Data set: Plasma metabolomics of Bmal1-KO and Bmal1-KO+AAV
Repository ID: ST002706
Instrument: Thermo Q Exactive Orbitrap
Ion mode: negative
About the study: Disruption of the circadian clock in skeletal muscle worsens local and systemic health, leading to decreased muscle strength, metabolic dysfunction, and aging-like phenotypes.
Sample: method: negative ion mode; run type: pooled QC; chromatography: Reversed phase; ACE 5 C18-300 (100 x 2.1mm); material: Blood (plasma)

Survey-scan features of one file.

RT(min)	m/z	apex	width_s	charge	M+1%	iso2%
0.64	164.836	2.5e4	1	-	-	-
0.64	291.883	2.5e4	1	-	-	-
0.64	331.891	2.0e4	2	-	-	-
0.64	291.051	1.2e5	1	-	-	-
0.64	261.018	4.2e4	1	-	-	-
0.64	182.896	3.9e4	3	-	-	-
0.64	90.992	2.9e4	2	-	-	-
0.64	152.925	2.8e4	2	-	-	-
0.65	180.900	1.2e5	4	-	-	-
0.65	251.063	1.1e5	1	-	-	-
0.65	145.098	1.1e5	2	-	-	-
0.65	170.941	8.9e4	1	-	-	-
0.65	292.966	7.3e4	1	-	-	-
0.65	261.039	5.6e4	1	-	-	-
0.65	306.953	5.4e4	3	-	-	-
0.65	197.940	4.6e4	2	-	-	-
0.65	232.915	4.2e4	2	-	-	-
0.65	277.062	3.9e4	1	-	-	-
0.65	223.068	3.1e4	1	-	-	-
0.65	277.013	3.1e4	1	-	-	-
0.65	359.038	2.9e4	1	-	-	-
0.65	80.993	2.6e4	2	-	-	-
0.65	249.067	2.3e4	1	-	-	-
0.65	216.940	2.2e4	1	-	-	-
0.65	131.082	1.6e5	1	-	-	-
0.65	192.971	1.1e5	4	-	-	-
0.65	199.070	9.8e4	1	-	-	-
0.65	179.936	6.0e4	2	-	-	-
0.65	376.926	5.9e4	1	-	-	-
0.65	225.969	5.9e4	1	-	-	-
0.65	323.912	5.2e4	1	-	-	-
0.65	138.860	4.8e4	2	-	-	-
0.65	110.984	4.8e4	3	-	-	-
0.65	250.950	4.3e4	1	-	-	-
0.65	200.933	3.8e4	2	-	-	-
0.65	199.936	3.8e4	1	-	-	-
0.65	254.975	3.4e4	1	-	-	-
0.65	293.956	2.5e4	1	-	-	-
0.65	267.057	2.0e4	1	-	-	-
0.65	329.027	1.9e4	1	-	-	-
